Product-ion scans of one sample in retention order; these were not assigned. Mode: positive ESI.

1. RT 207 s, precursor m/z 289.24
107.12 (7)
144.47 (8)
144.98 (10)
159.12 (8)
184.09 (12)
185.03 (22)
189.14 (18)
191.08 (14)
214.03 (7)
231.17 (9)
242.80 (18)
243.90 (12)
247.82 (55)
253.13 (15)
260.81 (10)
266.70 (14)
270.58 (18)
271.08 (100)

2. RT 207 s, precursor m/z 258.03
163.14 (4)
183.99 (4)
197.08 (6)
199.16 (6)
205.03 (3)
210.74 (3)
211.98 (100)
213.03 (3)
214.11 (7)
215.14 (5)
216.90 (45)
221.71 (9)
234.46 (3)
238.94 (9)
239.54 (4)
240.05 (18)
240.71 (11)
257.64 (5)

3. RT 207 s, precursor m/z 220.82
139.34 (4)
156.92 (2)
161.14 (2)
163.26 (4)
174.98 (12)
177.02 (2)
177.88 (10)
179.08 (15)
179.93 (2)
183.95 (3)
185.27 (6)
193.15 (4)
202.10 (4)
202.96 (100)
204.14 (8)
221.04 (8)

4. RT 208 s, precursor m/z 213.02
87.99 (7)
95.01 (20)
99.01 (11)
131.02 (9)
135.14 (12)
152.11 (8)
157.07 (7)
162.88 (7)
166.92 (100)
170.05 (10)
171.18 (6)
172.00 (37)
174.84 (6)
177.13 (15)
185.07 (14)
194.07 (12)
194.99 (86)
213.10 (6)

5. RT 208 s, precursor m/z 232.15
84.88 (93)
85.86 (3)
171.09 (4)
172.99 (100)
174.10 (15)
190.97 (18)
192.11 (2)
194.02 (2)
195.92 (5)
205.06 (2)
209.02 (2)
214.02 (12)
215.02 (13)
223.07 (4)
231.94 (4)

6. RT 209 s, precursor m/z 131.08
70.14 (6)
71.92 (3)
73.94 (7)
74.95 (3)
84.95 (90)
86.03 (7)
87.03 (19)
88.11 (10)
89.93 (100)
100.95 (16)
101.91 (4)
109.89 (8)
110.49 (6)
112.93 (65)
113.90 (93)
115.79 (2)
119.18 (2)
130.99 (33)

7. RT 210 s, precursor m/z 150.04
87.90 (2)
105.85 (15)
121.99 (3)
123.08 (6)
129.39 (100)
131.99 (52)
132.91 (57)
138.28 (40)
150.09 (12)

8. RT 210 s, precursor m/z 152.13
88.96 (8)
89.90 (16)
96.06 (6)
97.16 (5)
107.03 (4)
107.94 (19)
109.04 (10)
110.01 (11)
111.04 (10)
112.06 (5)
116.94 (3)
124.11 (7)
125.13 (8)
131.36 (10)
133.91 (65)
134.98 (100)
140.14 (3)
152.09 (31)

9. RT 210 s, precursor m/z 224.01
120.02 (13)
138.93 (4)
152.96 (4)
164.95 (60)
176.93 (100)
177.53 (6)
178.03 (45)
179.01 (11)
179.91 (6)
182.85 (81)
194.98 (10)
200.83 (12)
205.05 (9)
206.01 (19)
206.94 (28)
209.01 (11)
215.23 (5)
224.16 (14)

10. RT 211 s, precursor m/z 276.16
100.07 (12)
139.96 (7)
183.61 (10)
198.31 (11)
202.30 (17)
216.03 (10)
222.95 (8)
231.12 (7)
234.97 (100)
238.18 (18)
239.08 (12)
241.26 (13)
252.74 (8)
253.29 (44)
258.03 (34)
258.85 (31)
259.52 (20)
270.58 (31)

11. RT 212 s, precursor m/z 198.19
68.90 (7)
69.84 (4)
82.08 (6)
83.08 (5)
93.98 (4)
95.97 (4)
96.92 (7)
97.93 (9)
111.06 (8)
121.15 (4)
122.09 (6)
124.06 (4)
157.11 (5)
157.94 (100)
162.90 (5)
164.16 (4)
181.01 (26)
182.04 (4)

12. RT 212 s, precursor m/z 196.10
95.09 (6)
98.09 (4)
121.13 (4)
133.01 (8)
134.97 (6)
150.02 (15)
151.16 (6)
152.42 (4)
153.22 (4)
154.14 (4)
154.88 (100)
157.82 (3)
161.07 (38)
168.08 (6)
178.01 (30)
178.95 (22)
187.41 (4)
196.07 (20)

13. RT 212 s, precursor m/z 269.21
81.10 (2)
94.97 (4)
107.08 (4)
139.14 (7)
155.04 (26)
184.39 (3)
195.15 (4)
213.25 (4)
215.12 (3)
223.11 (2)
224.11 (3)
232.96 (6)
236.89 (3)
239.11 (2)
250.54 (10)
251.06 (100)
252.09 (2)
269.29 (8)

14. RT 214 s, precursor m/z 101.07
54.85 (6)
57.99 (3)
58.93 (28)
59.88 (100)
72.95 (9)
73.95 (11)
82.95 (71)
83.89 (5)
88.87 (2)

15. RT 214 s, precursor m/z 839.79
263.14 (29)
284.06 (35)
344.19 (75)
344.78 (42)
398.12 (19)
407.76 (61)
425.13 (100)
506.06 (33)
512.75 (13)
515.77 (32)
587.20 (15)
667.69 (80)
668.34 (69)
669.22 (33)
747.32 (25)
749.68 (21)
758.11 (14)
758.77 (32)

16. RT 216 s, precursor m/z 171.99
71.91 (10)
88.90 (100)
89.89 (9)
115.93 (7)
125.84 (55)
130.07 (4)
130.98 (3)
144.00 (3)
145.04 (2)
153.98 (8)
155.01 (9)
172.09 (14)

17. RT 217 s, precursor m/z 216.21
81.68 (5)
114.14 (6)
117.70 (5)
141.99 (5)
143.08 (8)
146.96 (7)
169.80 (50)
171.40 (12)
174.21 (21)
174.88 (100)
181.07 (5)
184.17 (10)
188.26 (11)
188.92 (10)
195.02 (8)
198.16 (34)
199.09 (77)
216.16 (13)

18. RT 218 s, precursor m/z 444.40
143.80 (21)
186.17 (7)
195.13 (9)
227.06 (43)
267.04 (29)
344.79 (27)
351.03 (15)
353.24 (21)
370.30 (10)
397.92 (22)
399.98 (36)
402.83 (22)
407.73 (31)
409.25 (5)
425.78 (17)
426.75 (100)
427.37 (30)
435.14 (48)

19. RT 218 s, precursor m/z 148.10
86.05 (11)
91.00 (7)
100.89 (4)
102.04 (34)
102.73 (13)
103.96 (26)
104.93 (21)
105.99 (8)
116.06 (3)
120.07 (14)
120.91 (24)
127.59 (12)
130.01 (100)
131.02 (24)
138.03 (4)
147.90 (46)

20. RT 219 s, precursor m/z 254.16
98.90 (4)
140.18 (5)
163.24 (3)
166.23 (3)
190.98 (100)
198.19 (11)
203.40 (4)
209.15 (13)
210.00 (3)
212.22 (4)
212.98 (26)
217.92 (6)
218.98 (5)
236.09 (16)
236.74 (3)
237.27 (14)
244.39 (5)
254.23 (8)

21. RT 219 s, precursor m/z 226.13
144.27 (2)
170.08 (4)
180.16 (3)
183.09 (2)
184.02 (4)
184.92 (12)
190.99 (100)
208.03 (12)
209.03 (27)
226.04 (19)

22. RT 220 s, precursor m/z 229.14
111.08 (3)
115.91 (17)
123.01 (4)
129.03 (15)
141.03 (3)
143.20 (2)
146.89 (25)
169.25 (4)
176.12 (2)
182.92 (4)
184.35 (3)
185.09 (4)
187.02 (3)
187.96 (10)
193.12 (15)
210.95 (100)
211.95 (3)
229.12 (5)

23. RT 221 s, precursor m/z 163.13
73.00 (17)
88.91 (10)
90.94 (34)
101.10 (4)
106.93 (32)
116.94 (6)
119.05 (6)
119.84 (4)
120.95 (100)
121.92 (14)
132.93 (3)
135.03 (7)
138.83 (8)
139.89 (4)
145.01 (18)
146.06 (4)
150.64 (3)
163.13 (17)

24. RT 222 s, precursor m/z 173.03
88.81 (3)
126.84 (4)
131.81 (100)
140.97 (3)
149.85 (3)
154.97 (14)
155.95 (2)
173.09 (11)

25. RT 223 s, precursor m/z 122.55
75.88 (3)
79.78 (3)
81.04 (19)
88.09 (13)
90.07 (10)
93.88 (24)
94.87 (13)
95.79 (3)
101.41 (48)
101.94 (68)
103.99 (100)
104.97 (15)
110.54 (6)

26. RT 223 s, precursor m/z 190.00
63.82 (5)
84.99 (8)
116.02 (7)
132.06 (5)
139.08 (10)
143.90 (35)
144.87 (6)
146.01 (8)
148.29 (6)
148.98 (100)
155.20 (6)
162.12 (6)
166.92 (7)
169.57 (11)
171.90 (65)
172.99 (98)
178.53 (12)
190.23 (8)

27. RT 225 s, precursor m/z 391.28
149.02 (100)
149.93 (92)
151.03 (38)
166.84 (21)
168.00 (28)
169.08 (29)
254.98 (17)
261.71 (12)
263.00 (18)
267.31 (17)
280.25 (10)
281.13 (43)
302.95 (20)
313.08 (13)
315.82 (13)
347.16 (24)
351.81 (24)
374.68 (28)

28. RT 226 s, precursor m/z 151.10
62.97 (3)
88.88 (100)
106.97 (13)
108.96 (3)
109.93 (26)
111.00 (3)
123.11 (4)
129.44 (5)
130.08 (22)
133.00 (67)
133.93 (6)
138.71 (11)
151.09 (3)

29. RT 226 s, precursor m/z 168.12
108.98 (3)
111.05 (5)
111.91 (18)
123.09 (4)
124.17 (4)
125.89 (30)
126.88 (49)
140.04 (12)
141.12 (6)
146.88 (3)
147.48 (4)
149.88 (100)
150.96 (99)
168.01 (10)

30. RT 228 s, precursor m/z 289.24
126.95 (20)
144.99 (69)
161.92 (14)
182.92 (36)
191.36 (14)
194.94 (52)
199.53 (21)
216.95 (19)
220.64 (13)
225.11 (26)
226.87 (13)
240.86 (13)
242.92 (46)
247.97 (54)
252.83 (21)
266.86 (15)
271.00 (100)
289.06 (24)

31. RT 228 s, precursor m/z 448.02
149.13 (13)
201.95 (14)
231.38 (38)
238.98 (21)
252.92 (19)
283.09 (19)
316.08 (26)
317.08 (24)
330.13 (13)
389.31 (25)
401.16 (14)
402.35 (43)
403.24 (20)
406.97 (20)
411.07 (30)
412.79 (100)
429.21 (33)
430.23 (61)

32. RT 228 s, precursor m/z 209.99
129.03 (7)
135.13 (9)
135.83 (5)
151.10 (7)
153.20 (13)
154.16 (28)
164.94 (9)
166.23 (6)
166.83 (7)
168.23 (13)
168.97 (100)
173.94 (21)
183.09 (13)
191.14 (11)
192.19 (35)
192.94 (41)
194.14 (63)
210.15 (46)

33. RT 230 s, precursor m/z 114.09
54.97 (3)
68.99 (4)
70.98 (7)
72.01 (4)
72.91 (100)
78.95 (25)
84.04 (5)
86.03 (4)
86.94 (17)
93.34 (61)
95.94 (42)
97.05 (27)
102.34 (16)
104.51 (2)
113.99 (53)

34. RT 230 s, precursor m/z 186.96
87.92 (30)
96.92 (25)
114.89 (36)
116.17 (6)
124.86 (38)
130.19 (25)
137.10 (8)
139.94 (7)
141.23 (7)
142.06 (9)
142.90 (57)
145.22 (10)
145.87 (100)
154.97 (13)
168.11 (11)
168.99 (59)
169.91 (10)
187.19 (8)

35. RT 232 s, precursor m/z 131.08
69.99 (3)
73.93 (6)
75.03 (2)
84.93 (78)
85.95 (8)
86.90 (18)
87.87 (5)
89.89 (100)
100.91 (9)
102.99 (6)
109.87 (19)
110.37 (11)
112.92 (72)
113.91 (99)
130.95 (26)

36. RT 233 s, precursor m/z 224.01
120.96 (7)
149.95 (5)
165.01 (100)
167.88 (5)
176.91 (77)
177.96 (87)
180.03 (12)
181.08 (14)
182.83 (57)
196.32 (7)
197.12 (10)
200.99 (15)
205.05 (37)
206.05 (5)
207.02 (25)
208.13 (24)
211.93 (5)
224.15 (20)

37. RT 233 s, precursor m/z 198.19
68.91 (7)
70.04 (5)
80.96 (7)
82.89 (14)
84.01 (5)
93.01 (5)
96.01 (5)
97.01 (7)
98.00 (11)
108.01 (7)
111.09 (11)
114.95 (6)
157.02 (11)
157.92 (100)
163.02 (10)
163.84 (7)
181.08 (48)
182.05 (11)

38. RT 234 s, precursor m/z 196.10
66.82 (9)
80.93 (14)
89.95 (8)
112.21 (6)
133.16 (6)
133.98 (6)
134.97 (19)
138.15 (6)
150.01 (29)
151.15 (13)
153.16 (9)
154.95 (100)
160.97 (51)
167.82 (18)
177.97 (28)
178.99 (39)
187.14 (11)
196.03 (24)

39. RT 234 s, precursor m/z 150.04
88.02 (2)
103.99 (3)
105.81 (11)
129.43 (100)
131.92 (33)
132.96 (24)
137.71 (2)
138.26 (34)
149.98 (8)

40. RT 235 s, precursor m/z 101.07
58.84 (53)
59.92 (100)
71.91 (2)
73.03 (13)
73.97 (19)
82.97 (36)
84.06 (12)
86.01 (3)

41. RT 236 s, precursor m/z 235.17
101.01 (5)
144.85 (3)
153.08 (4)
162.96 (7)
173.17 (3)
175.31 (3)
176.99 (2)
179.05 (100)
188.85 (10)
192.92 (15)
193.90 (45)
207.05 (4)
217.16 (18)
218.07 (4)
222.10 (2)
226.06 (2)
235.10 (10)

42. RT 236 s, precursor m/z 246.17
133.31 (2)
185.97 (4)
188.05 (3)
201.09 (6)
202.16 (4)
204.99 (29)
207.31 (3)
210.94 (3)
216.88 (3)
218.26 (4)
222.78 (3)
227.99 (15)
229.08 (100)

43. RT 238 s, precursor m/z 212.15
138.00 (3)
167.11 (5)
170.07 (11)
170.87 (29)
173.62 (5)
182.03 (2)
184.20 (4)
185.06 (4)
194.01 (24)
195.10 (100)
203.00 (16)
212.02 (31)

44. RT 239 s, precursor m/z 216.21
75.00 (8)
90.87 (9)
115.86 (6)
118.01 (10)
144.92 (6)
148.95 (6)
157.91 (6)
159.99 (9)
169.97 (46)
171.19 (67)
174.15 (12)
174.97 (100)
175.63 (12)
181.09 (12)
187.93 (12)
198.06 (55)
199.11 (97)
216.32 (9)

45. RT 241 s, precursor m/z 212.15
88.04 (15)
94.95 (8)
97.98 (3)
105.01 (2)
130.01 (2)
136.98 (4)
139.22 (4)
151.32 (3)
152.99 (4)
163.09 (8)
166.80 (84)
170.37 (3)
171.83 (22)
177.10 (14)
185.14 (4)
187.10 (2)
195.04 (53)
196.07 (100)

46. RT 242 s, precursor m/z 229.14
83.05 (6)
94.82 (4)
105.00 (5)
108.99 (5)
115.98 (14)
128.90 (35)
146.92 (44)
151.05 (4)
168.26 (4)
183.18 (4)
184.99 (6)
186.09 (10)
187.06 (19)
187.89 (10)
192.92 (25)
211.05 (100)
212.24 (7)
229.19 (10)

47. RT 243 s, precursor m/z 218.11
87.12 (1)
88.00 (1)
120.05 (1)
129.82 (1)
136.20 (1)
138.10 (3)
139.05 (1)
160.12 (1)
171.80 (2)
173.08 (3)
174.14 (2)
177.01 (14)
190.17 (1)
197.96 (2)
199.90 (12)
201.11 (12)
204.33 (2)
218.06 (100)

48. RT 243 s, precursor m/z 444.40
217.90 (23)
311.28 (4)
331.14 (13)
351.65 (18)
362.95 (4)
386.09 (23)
398.53 (17)
406.22 (5)
409.11 (7)
416.17 (9)
417.21 (8)
420.20 (6)
426.16 (17)
427.23 (100)

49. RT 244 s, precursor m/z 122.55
75.99 (13)
79.09 (12)
80.95 (21)
85.95 (5)
87.97 (25)
88.83 (8)
90.18 (17)
95.07 (41)
101.24 (44)
101.91 (74)
104.02 (100)
104.99 (20)
105.80 (7)
110.58 (3)
113.06 (32)
122.95 (9)

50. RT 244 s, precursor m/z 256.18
130.14 (20)
151.26 (8)
156.10 (7)
196.97 (7)
199.12 (12)
203.14 (8)
214.00 (12)
214.93 (100)
220.02 (7)
220.81 (52)
226.05 (23)
232.65 (11)
235.80 (7)
237.34 (9)
238.09 (83)
239.05 (46)
246.74 (19)
256.29 (25)

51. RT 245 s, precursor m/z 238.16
154.08 (9)
165.92 (4)
170.17 (4)
176.10 (5)
178.23 (6)
192.40 (3)
193.19 (16)
193.90 (3)
195.10 (100)
196.09 (5)
196.91 (25)
202.01 (3)
202.70 (3)
214.80 (5)
219.93 (7)
220.82 (20)
221.34 (7)
228.52 (5)

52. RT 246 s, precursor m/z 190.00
64.02 (8)
83.08 (15)
89.76 (8)
94.87 (6)
103.14 (11)
129.20 (12)
133.09 (14)
143.89 (24)
148.00 (17)
148.87 (100)
152.84 (11)
159.03 (12)
162.37 (11)
163.23 (10)
167.02 (20)
171.15 (7)
171.88 (31)
173.10 (80)

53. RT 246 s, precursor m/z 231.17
71.98 (40)
85.93 (100)
95.09 (6)
117.99 (9)
132.13 (21)
133.09 (5)
145.10 (5)
170.15 (6)
185.15 (73)
187.05 (9)
189.12 (16)
189.81 (20)
194.92 (19)
200.72 (4)
204.20 (4)
213.18 (77)
214.17 (8)
231.23 (5)

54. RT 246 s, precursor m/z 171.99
71.95 (19)
88.91 (100)
89.97 (15)
115.91 (11)
125.85 (84)
130.00 (4)
130.95 (3)
143.98 (5)
144.94 (6)
153.97 (9)
154.98 (20)
172.05 (16)

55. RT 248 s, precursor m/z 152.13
88.94 (4)
90.02 (5)
95.90 (3)
97.12 (3)
107.97 (10)
109.94 (4)
110.98 (11)
112.11 (3)
124.08 (9)
125.07 (6)
131.25 (9)
133.92 (35)
134.95 (100)
140.09 (4)
151.91 (13)

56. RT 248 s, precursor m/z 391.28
149.06 (45)
149.97 (100)
167.09 (24)
168.00 (9)
169.00 (22)
210.17 (17)
245.24 (14)
256.80 (15)
262.38 (33)
280.19 (37)
280.93 (29)
303.00 (15)
308.08 (13)
351.73 (10)
372.58 (12)
375.15 (11)
376.15 (16)
384.31 (17)

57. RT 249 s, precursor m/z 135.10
59.09 (14)
62.95 (39)
73.05 (6)
78.95 (2)
88.92 (47)
89.91 (3)
90.94 (9)
98.97 (6)
106.84 (100)
107.52 (2)
114.54 (5)
115.96 (4)
116.95 (86)
117.99 (3)
134.97 (20)

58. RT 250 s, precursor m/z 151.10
62.97 (3)
88.93 (100)
93.04 (2)
106.91 (15)
109.86 (35)
111.00 (3)
123.16 (4)
129.42 (4)
130.17 (29)
132.96 (87)
133.93 (2)
138.83 (10)
151.17 (7)

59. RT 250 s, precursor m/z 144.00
58.91 (41)
74.15 (9)
83.99 (21)
84.91 (15)
86.02 (7)
87.98 (31)
95.93 (7)
96.94 (10)
97.98 (36)
98.99 (22)
100.96 (40)
101.81 (16)
116.09 (20)
122.83 (8)
125.95 (58)
126.97 (100)
132.28 (11)
144.13 (52)

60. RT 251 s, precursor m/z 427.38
129.00 (25)
149.25 (3)
213.35 (6)
251.09 (7)
259.23 (3)
268.90 (100)
286.92 (70)
301.49 (3)
315.05 (8)
332.90 (3)
336.99 (12)
427.60 (3)

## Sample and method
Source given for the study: sea water
MS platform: TSQ Vantage (Thermo Scientific)
Material: surface seawater
Method: reverse phase LC, TSQ Vantage SRM, ESI
Setting: coastal bay, surface water
Dataset: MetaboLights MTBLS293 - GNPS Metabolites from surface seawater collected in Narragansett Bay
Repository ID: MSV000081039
